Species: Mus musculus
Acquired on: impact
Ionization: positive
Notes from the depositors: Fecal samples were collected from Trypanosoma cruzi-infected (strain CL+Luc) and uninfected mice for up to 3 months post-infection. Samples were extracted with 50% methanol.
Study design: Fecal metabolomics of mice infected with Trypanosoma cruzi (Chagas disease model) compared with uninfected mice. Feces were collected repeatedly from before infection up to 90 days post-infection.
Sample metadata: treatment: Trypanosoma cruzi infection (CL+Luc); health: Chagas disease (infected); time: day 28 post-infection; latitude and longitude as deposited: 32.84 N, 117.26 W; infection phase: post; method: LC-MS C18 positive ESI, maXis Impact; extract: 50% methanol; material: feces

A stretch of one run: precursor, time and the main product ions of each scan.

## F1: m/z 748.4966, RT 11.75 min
#1 745.8536[81]
#2 745.5138[200]
#3 745.1795[271]
#4 744.8445[168]
#5 727.1711[53]
#6 726.8373[163]
#7 726.5016[361]
#8 726.1674[695]
#9 725.8320[1000]
#10 725.4988[987]

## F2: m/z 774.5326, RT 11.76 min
#1 774.5325[1000]
#2 767.5159[29]
#3 737.4999[42]
#4 726.4980[42]
#5 726.1686[89]
#6 725.8337[161]
#7 725.5000[122]
#8 679.4596[37]
#9 569.3773[24]
#10 563.3773[24]
#11 540.3582[51]
#12 511.3372[39]
#13 505.3362[24]
#14 496.3343[33]
#15 482.3179[49]
#16 467.3104[40]
#17 453.2975[51]
#18 447.2916[29]
#19 438.2898[36]
#20 424.2749[43]
#21 419.2608[33]
#22 409.2681[41]
#23 395.2516[30]
#24 389.2527[23]
#25 380.2494[29]
#26 366.2323[31]
#27 361.2259[23]
#28 117.0945[43]

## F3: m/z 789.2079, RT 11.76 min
#1 789.2068[1000]
#2 753.5001[25]
#3 740.5083[40]
#4 740.1716[29]
#5 725.8317[44]
#6 725.4965[34]
#7 679.4618[32]
#8 621.4203[28]
#9 562.3721[28]
#10 533.3489[36]
#11 504.8341[33]
#12 504.3282[34]
#13 496.3284[32]
#14 475.8095[25]
#15 475.3071[27]
#16 467.3106[37]
#17 463.2935[24]
#18 447.2936[42]
#19 446.2878[45]
#20 438.2911[39]
#21 417.2644[28]
#22 389.2521[24]
#23 388.2419[38]
#24 380.2484[27]
#25 233.1786[24]
#26 157.1241[32]
#27 117.0956[35]
#28 99.0851[33]

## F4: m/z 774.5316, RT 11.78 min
#1 774.5321[1000]
#2 767.5105[32]
#3 737.5033[31]
#4 726.4996[43]
#5 726.1671[94]
#6 725.8348[132]
#7 725.4976[111]
#8 679.4603[31]
#9 621.4195[33]
#10 563.3799[30]
#11 540.3551[37]
#12 525.3525[36]
#13 511.8368[29]
#14 511.3343[42]
#15 496.3314[35]
#16 482.8170[28]
#17 482.3148[51]
#18 477.3024[28]
#19 467.3085[35]
#20 453.2954[60]
#21 447.2969[30]
#22 438.2905[39]
#23 424.2722[42]
#24 419.2632[33]
#25 409.2684[35]
#26 395.2514[34]
#27 175.1353[49]
#28 117.0945[44]

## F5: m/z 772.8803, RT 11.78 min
#1 769.5239[207]
#2 767.5095[266]
#3 737.5009[210]
#4 726.5013[327]
#5 726.1637[679]
#6 725.8312[1000]
#7 725.4962[710]
#8 621.4231[245]
#9 563.3757[228]
#10 540.3509[251]
#11 511.3384[265]
#12 496.3294[237]
#13 482.3161[399]
#14 467.8133[226]
#15 467.3098[294]
#16 453.2934[314]
#17 447.2928[292]
#18 438.2882[328]
#19 424.2721[209]
#20 419.2616[219]
#21 409.2688[218]
#22 395.2521[305]
#23 389.2501[231]
#24 226.9545[206]
#25 186.1261[199]
#26 175.1375[359]
#27 157.1277[215]
#28 117.0945[369]

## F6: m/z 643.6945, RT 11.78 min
#1 641.9295[306]
#2 641.6937[320]
#3 641.4290[520]
#4 640.9102[1000]
#5 640.4149[783]
#6 606.4006[344]
#7 599.3906[318]
#8 584.3856[368]
#9 577.3760[360]
#10 576.3799[318]
#11 569.8754[352]
#12 555.3586[328]
#13 554.3758[364]
#14 547.8677[300]
#15 540.3572[377]
#16 512.3251[298]
#17 496.8370[354]
#18 496.3328[360]
#19 489.3190[326]
#20 483.3119[354]
#21 461.2821[294]
#22 438.2872[340]
#23 417.2633[381]
#24 410.2757[374]
#25 359.2230[292]
#26 157.1210[385]
#27 133.0903[332]
#28 115.0776[328]

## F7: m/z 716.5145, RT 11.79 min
#1 714.9767[870]
#2 714.7292[1000]
#3 714.4772[610]
#4 703.9718[119]
#5 703.7228[124]
#6 679.4584[233]
#7 621.4166[185]
#8 563.3766[195]
#9 554.3758[164]
#10 525.3506[219]
#11 505.3331[273]
#12 496.8301[117]
#13 496.3317[405]
#14 467.8095[193]
#15 467.3109[320]
#16 447.2922[350]
#17 438.7920[217]
#18 438.2898[394]
#19 409.7729[124]
#20 409.2682[370]
#21 389.2500[215]
#22 380.7479[146]
#23 380.2472[238]
#24 351.2249[115]
#25 233.1773[115]
#26 186.1276[132]
#27 175.1359[207]
#28 117.0953[290]

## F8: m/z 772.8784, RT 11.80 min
#1 767.5121[319]
#2 737.5040[400]
#3 726.5020[368]
#4 726.1668[666]
#5 725.8323[1000]
#6 725.4968[837]
#7 709.4713[324]
#8 679.4658[296]
#9 569.3755[300]
#10 563.3741[327]
#11 554.3727[317]
#12 540.3539[317]
#13 511.3338[414]
#14 505.3333[370]
#15 496.3343[340]
#16 482.3160[441]
#17 467.3104[494]
#18 453.2944[454]
#19 447.2928[291]
#20 438.2901[502]
#21 431.2789[293]
#22 424.2747[329]
#23 409.2674[316]
#24 395.2552[326]
#25 366.2305[307]
#26 175.1357[425]
#27 157.1253[398]
#28 117.0953[625]

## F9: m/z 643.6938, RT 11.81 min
#1 641.4204[520]
#2 640.9121[1000]
#3 640.4062[790]
#4 613.4039[311]
#5 606.3898[296]
#6 605.4193[347]
#7 547.3599[356]
#8 541.3470[335]
#9 526.3391[305]
#10 525.8515[307]
#11 525.3497[330]
#12 519.3296[324]
#13 518.3474[307]
#14 512.3324[356]
#15 505.3358[332]
#16 504.3302[319]
#17 489.3187[370]
#18 467.3091[416]
#19 453.2927[416]
#20 446.2840[395]
#21 439.2800[314]
#22 431.2803[384]
#23 409.2696[326]
#24 402.2636[383]
#25 389.2457[295]
#26 373.2387[374]
#27 175.1355[433]
#28 117.0955[351]

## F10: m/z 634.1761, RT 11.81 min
#1 634.1763[1000]
#2 632.4111[41]
#3 631.3986[121]
#4 630.9170[31]
#5 630.6793[30]
#6 540.3579[35]
#7 525.8557[32]
#8 525.3533[34]
#9 504.3299[59]
#10 496.3264[50]
#11 489.3201[38]
#12 482.3113[37]
#13 475.3033[32]
#14 467.3062[32]
#15 461.2930[33]
#16 453.2919[35]
#17 449.2758[36]
#18 438.2924[35]
#19 424.2748[34]
#20 409.2707[30]
#21 395.2528[37]
#22 389.2516[48]
#23 387.9229[31]
#24 226.9520[180]
#25 158.9661[76]
#26 117.0953[34]
#27 99.0849[53]
#28 90.9812[41]

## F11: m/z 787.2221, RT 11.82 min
#1 740.5071[446]
#2 737.5007[529]
#3 695.4505[504]
#4 637.4097[494]
#5 621.4127[490]
#6 591.3889[390]
#7 563.3721[643]
#8 562.3721[542]
#9 533.3504[444]
#10 525.3526[535]
#11 505.3334[566]
#12 504.3293[939]
#13 496.3285[384]
#14 475.3067[629]
#15 467.3099[797]
#16 447.2929[536]
#17 446.7878[399]
#18 446.2878[646]
#19 438.2862[788]
#20 433.2755[376]
#21 409.2717[453]
#22 405.2480[501]
#23 388.2446[376]
#24 380.2485[424]
#25 186.1273[372]
#26 175.1357[700]
#27 117.0948[1000]
#28 99.0833[461]

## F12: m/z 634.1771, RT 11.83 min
#1 634.1770[1000]
#2 632.4144[45]
#3 631.4039[91]
#4 630.9227[32]
#5 612.4156[28]
#6 609.3873[30]
#7 563.3801[27]
#8 554.3725[29]
#9 548.3535[32]
#10 540.3584[37]
#11 518.3414[30]
#12 496.3276[35]
#13 489.3179[30]
#14 468.3094[31]
#15 447.2935[59]
#16 438.2865[34]
#17 431.2816[45]
#18 424.2712[32]
#19 417.2632[45]
#20 409.2630[41]
#21 402.2604[32]
#22 395.2542[43]
#23 380.2424[34]
#24 374.2325[28]
#25 359.2211[38]
#26 226.9540[190]
#27 158.9689[107]
#28 117.0954[67]

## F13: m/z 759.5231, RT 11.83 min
#1 759.5209[1000]
#2 740.8404[65]
#3 740.5079[117]
#4 740.1717[100]
#5 737.5067[49]
#6 679.4550[48]
#7 665.4410[40]
#8 576.3861[45]
#9 554.3740[40]
#10 525.3473[38]
#11 505.3312[42]
#12 496.3308[41]
#13 491.3183[35]
#14 489.3237[69]
#15 467.3123[62]
#16 460.8079[43]
#17 460.3031[63]
#18 447.2946[51]
#19 438.2887[56]
#20 433.2771[45]
#21 431.2779[44]
#22 409.2646[63]
#23 402.2614[61]
#24 389.2505[50]
#25 233.1746[40]
#26 175.1357[50]
#27 157.1248[37]
#28 117.0945[58]

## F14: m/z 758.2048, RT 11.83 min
#1 755.8521[372]
#2 755.5168[668]
#3 755.1804[1000]
#4 754.8478[703]
#5 740.8423[372]
#6 740.5079[867]
#7 740.1725[734]
#8 737.5006[576]
#9 679.4669[481]
#10 621.4216[363]
#11 525.3497[542]
#12 496.3315[528]
#13 491.3206[435]
#14 489.3238[389]
#15 467.3100[389]
#16 460.3018[493]
#17 447.2949[360]
#18 438.7913[363]
#19 438.2872[468]
#20 433.2833[450]
#21 409.2704[580]
#22 402.2609[408]
#23 389.2532[379]
#24 380.2461[360]
#25 186.1268[400]
#26 175.1326[501]
#27 157.1260[386]
#28 117.0959[509]

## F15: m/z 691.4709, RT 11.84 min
#1 691.4693[882]
#2 689.9676[327]
#3 689.7107[681]
#4 689.4583[1000]
#5 689.2053[950]
#6 688.9562[660]
#7 679.4600[366]
#8 678.4520[295]
#9 656.4426[359]
#10 613.4078[325]
#11 591.3892[264]
#12 584.3832[261]
#13 554.3691[250]
#14 533.3604[253]
#15 511.3354[325]
#16 504.3240[287]
#17 497.3174[348]
#18 475.2983[293]
#19 468.2966[281]
#20 467.3129[432]
#21 432.2658[247]
#22 380.7480[272]
#23 226.9548[490]
#24 216.9217[272]
#25 175.1361[342]
#26 133.0904[246]
#27 117.0942[375]
#28 89.0648[257]

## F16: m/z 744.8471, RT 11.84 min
#1 744.8451[1000]
#2 741.8441[59]
#3 741.5103[166]
#4 741.1769[291]
#5 740.8467[55]
#6 737.5009[87]
#7 726.8372[100]
#8 726.5033[236]
#9 726.1664[462]
#10 725.8323[857]
#11 725.4973[818]
#12 679.4567[56]
#13 621.4187[63]
#14 563.3749[56]
#15 554.3727[64]
#16 525.3542[77]
#17 505.3351[51]
#18 496.8316[61]
#19 496.3289[100]
#20 467.8129[56]
#21 467.3120[77]
#22 447.2937[82]
#23 438.7929[53]
#24 438.2887[108]
#25 409.7720[56]
#26 409.2682[82]
#27 389.2518[53]
#28 380.2473[78]

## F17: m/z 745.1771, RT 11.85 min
#1 745.1787[1000]
#2 743.5007[37]
#3 741.5098[70]
#4 737.4986[69]
#5 726.8405[48]
#6 726.5005[160]
#7 726.1674[450]
#8 725.8327[792]
#9 725.4991[595]
#10 679.4621[60]
#11 621.4171[50]
#12 563.3752[51]
#13 554.8767[40]
#14 525.3497[83]
#15 505.3342[60]
#16 496.8276[39]
#17 496.3314[88]
#18 467.8100[50]
#19 467.3089[109]
#20 447.2898[79]
#21 438.7884[54]
#22 438.2872[64]
#23 409.2679[81]
#24 389.2541[65]
#25 380.2462[50]
#26 186.1273[37]
#27 175.1340[46]
#28 117.0943[51]

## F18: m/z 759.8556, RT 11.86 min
#1 759.8560[1000]
#2 740.8409[36]
#3 740.5057[38]
#4 740.1755[36]
#5 737.5001[32]
#6 723.4867[33]
#7 679.4608[32]
#8 607.4081[28]
#9 563.3741[24]
#10 554.3732[34]
#11 525.3506[35]
#12 518.3452[44]
#13 496.3298[37]
#14 491.3210[24]
#15 489.8242[29]
#16 489.3231[34]
#17 467.8108[31]
#18 467.3074[41]
#19 460.3031[43]
#20 447.2950[53]
#21 438.2880[43]
#22 431.2824[28]
#23 409.2702[41]
#24 402.2608[35]
#25 389.2510[41]
#26 380.2465[27]
#27 175.1347[31]
#28 117.0946[48]

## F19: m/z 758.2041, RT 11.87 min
#1 755.1906[412]
#2 754.8448[394]
#3 740.5103[578]
#4 740.1788[507]
#5 737.5041[511]
#6 723.4902[598]
#7 679.4534[561]
#8 665.4413[433]
#9 621.4184[430]
#10 576.3854[448]
#11 547.3604[420]
#12 525.3555[477]
#13 518.3473[483]
#14 505.3327[516]
#15 496.3266[501]
#16 489.3210[777]
#17 467.3090[742]
#18 460.3033[1000]
#19 447.2887[718]
#20 438.2868[713]
#21 431.2803[527]
#22 409.2683[647]
#23 402.2605[503]
#24 389.2548[442]
#25 380.2476[411]
#26 175.1354[625]
#27 117.0941[675]
#28 99.0853[456]

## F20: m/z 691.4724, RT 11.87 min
#1 689.4551[1000]
#2 689.2062[991]
#3 688.9561[527]
#4 681.4404[385]
#5 612.4173[340]
#6 583.4074[327]
#7 555.3612[547]
#8 554.3750[334]
#9 533.3492[413]
#10 526.3386[473]
#11 525.3491[371]
#12 518.3376[349]
#13 505.3348[371]
#14 497.3182[476]
#15 489.3220[480]
#16 475.3031[336]
#17 468.2966[458]
#18 467.3008[395]
#19 460.2995[338]
#20 447.2846[336]
#21 439.2878[391]
#22 410.2592[400]
#23 381.2366[331]
#24 233.1783[413]
#25 226.9528[427]
#26 175.1340[380]
#27 117.0958[511]
#28 99.0850[455]

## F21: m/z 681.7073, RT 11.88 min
#1 681.7061[1000]
#2 679.4496[80]
#3 678.9520[47]
#4 678.7065[71]
#5 678.4498[143]
#6 678.2001[114]
#7 667.1961[42]
#8 591.3876[40]
#9 562.3703[62]
#10 555.3656[47]
#11 554.3660[47]
#12 526.3469[59]
#13 525.3506[57]
#14 511.3373[43]
#15 504.3318[53]
#16 497.3221[54]
#17 496.3290[40]
#18 475.3079[57]
#19 467.3095[56]
#20 446.2884[47]
#21 417.2642[49]
#22 410.2594[43]
#23 381.2342[43]
#24 374.2282[41]
#25 175.1362[51]
#26 165.1015[46]
#27 117.0952[47]
#28 99.0851[47]

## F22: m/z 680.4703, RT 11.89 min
#1 680.4685[725]
#2 678.9597[251]
#3 678.7080[352]
#4 678.4557[790]
#5 678.2029[1000]
#6 677.9485[630]
#7 677.6909[222]
#8 677.4075[940]
#9 612.4159[215]
#10 583.3866[286]
#11 555.3619[205]
#12 533.3491[227]
#13 525.3539[244]
#14 511.3343[207]
#15 505.3293[228]
#16 504.3292[248]
#17 482.8145[227]
#18 475.2995[202]
#19 467.3115[328]
#20 447.2931[289]
#21 446.7847[227]
#22 446.2891[310]
#23 438.2895[253]
#24 366.2347[215]
#25 175.1355[280]
#26 157.1261[257]
#27 133.0897[212]
#28 117.0946[337]

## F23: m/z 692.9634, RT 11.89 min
#1 692.9646[1000]
#2 690.4554[57]
#3 681.4471[53]
#4 679.4479[62]
#5 621.3958[62]
#6 613.4028[57]
#7 585.3680[53]
#8 570.3665[53]
#9 563.3622[61]
#10 555.3616[57]
#11 548.3585[54]
#12 526.3423[67]
#13 525.3550[79]
#14 496.3326[52]
#15 489.3208[59]
#16 482.3142[67]
#17 475.3079[52]
#18 460.3030[82]
#19 447.2896[53]
#20 446.2836[74]
#21 439.2716[57]
#22 424.2708[67]
#23 417.2633[93]
#24 410.2574[54]
#25 388.2466[55]
#26 381.2405[65]
#27 380.2487[56]
#28 226.9531[70]

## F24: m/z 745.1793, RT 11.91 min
#1 745.1795[1000]
#2 738.5051[33]
#3 737.5001[77]
#4 726.5012[45]
#5 726.1674[116]
#6 725.8307[197]
#7 725.4974[185]
#8 679.4576[68]
#9 621.4175[54]
#10 583.3903[36]
#11 563.3752[50]
#12 554.3718[50]
#13 525.8507[38]
#14 525.3508[78]
#15 505.3333[55]
#16 496.8333[44]
#17 496.3292[83]
#18 467.8105[46]
#19 467.3095[95]
#20 447.2936[69]
#21 438.7912[38]
#22 438.2881[86]
#23 409.7728[42]
#24 409.2686[103]
#25 389.2534[65]
#26 380.2476[53]
#27 175.1363[38]
#28 117.0947[51]

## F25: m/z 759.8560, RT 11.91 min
#1 759.8563[1000]
#2 737.4993[35]
#3 723.4833[30]
#4 679.4630[30]
#5 549.3618[25]
#6 547.3640[32]
#7 525.3541[29]
#8 518.8460[31]
#9 518.3435[42]
#10 505.3344[30]
#11 496.3301[29]
#12 489.3201[58]
#13 467.3080[37]
#14 460.8047[28]
#15 460.3029[47]
#16 447.2918[29]
#17 438.7895[25]
#18 438.2896[43]
#19 433.2763[31]
#20 431.2809[57]
#21 409.2684[41]
#22 402.2603[40]
#23 389.2523[30]
#24 380.2470[34]
#25 373.2388[29]
#26 175.1351[29]
#27 117.0936[42]
#28 99.0845[25]

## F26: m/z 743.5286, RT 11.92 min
#1 741.1781[332]
#2 740.8428[525]
#3 740.5074[1000]
#4 740.1734[658]
#5 737.5026[336]
#6 726.1664[375]
#7 725.8333[761]
#8 725.4960[595]
#9 679.4590[355]
#10 621.4166[270]
#11 563.3746[267]
#12 554.3719[275]
#13 525.8510[209]
#14 525.3497[229]
#15 505.3348[312]
#16 496.3310[341]
#17 467.8117[193]
#18 467.3090[437]
#19 447.2925[353]
#20 438.7912[279]
#21 438.2871[427]
#22 409.2690[436]
#23 389.2498[292]
#24 380.2465[261]
#25 233.1762[195]
#26 186.1264[214]
#27 175.1350[219]
#28 117.0942[249]

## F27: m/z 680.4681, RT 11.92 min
#1 680.4640[885]
#2 678.9537[328]
#3 678.7009[317]
#4 678.4421[934]
#5 678.2025[543]
#6 677.9525[490]
#7 677.4050[1000]
#8 667.4296[339]
#9 583.3922[316]
#10 554.8666[251]
#11 554.3701[419]
#12 525.3479[245]
#13 511.3341[240]
#14 497.3175[347]
#15 496.3336[297]
#16 482.3162[295]
#17 475.3062[331]
#18 467.3057[430]
#19 447.2907[391]
#20 446.2894[338]
#21 439.2774[385]
#22 438.2931[316]
#23 417.2642[252]
#24 381.2461[245]
#25 175.1360[412]
#26 117.0949[321]
#27 99.0848[241]

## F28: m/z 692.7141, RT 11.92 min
#1 692.7137[1000]
#2 681.4435[33]
#3 679.4564[35]
#4 576.8843[33]
#5 570.3669[38]
#6 556.3627[36]
#7 554.3652[40]
#8 526.3422[37]
#9 525.3517[34]
#10 519.3353[33]
#11 518.3452[39]
#12 511.3334[32]
#13 497.3203[33]
#14 496.3321[46]
#15 489.3193[38]
#16 482.3128[34]
#17 475.3016[35]
#18 468.2958[46]
#19 467.3069[40]
#20 446.2825[37]
#21 439.2781[45]
#22 438.2878[33]
#23 431.2805[37]
#24 409.2675[47]
#25 233.1744[33]
#26 226.9528[75]
#27 117.0939[49]
#28 87.0493[48]

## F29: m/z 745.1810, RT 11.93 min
#1 745.1796[1000]
#2 737.5016[60]
#3 726.5023[28]
#4 726.1660[55]
#5 725.8322[77]
#6 725.5004[87]
#7 679.4601[60]
#8 621.4161[47]
#9 583.3917[36]
#10 563.3768[49]
#11 554.3718[53]
#12 525.8535[34]
#13 525.3501[70]
#14 505.3345[54]
#15 496.8317[47]
#16 496.3299[76]
#17 467.8096[36]
#18 467.3079[86]
#19 447.2915[67]
#20 438.7915[31]
#21 438.2887[95]
#22 409.7679[39]
#23 409.2675[62]
#24 389.2508[49]
#25 380.2471[49]
#26 186.1268[33]
#27 175.1351[34]
#28 117.0942[41]

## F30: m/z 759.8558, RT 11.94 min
#1 759.8547[1000]
#2 737.5009[40]
#3 723.4858[33]
#4 679.4620[33]
#5 665.4454[26]
#6 621.4157[27]
#7 576.3832[26]
#8 554.3733[25]
#9 547.3621[32]
#10 525.3481[39]
#11 518.3445[38]
#12 505.3334[25]
#13 496.8305[24]
#14 496.3304[31]
#15 489.3229[53]
#16 467.3089[46]
#17 460.3031[42]
#18 447.2903[34]
#19 438.2876[46]
#20 433.2772[39]
#21 431.2810[46]
#22 409.2687[51]
#23 402.2598[44]
#24 389.2513[32]
#25 380.2478[28]
#26 373.2381[26]
#27 186.1264[28]
#28 117.0943[29]
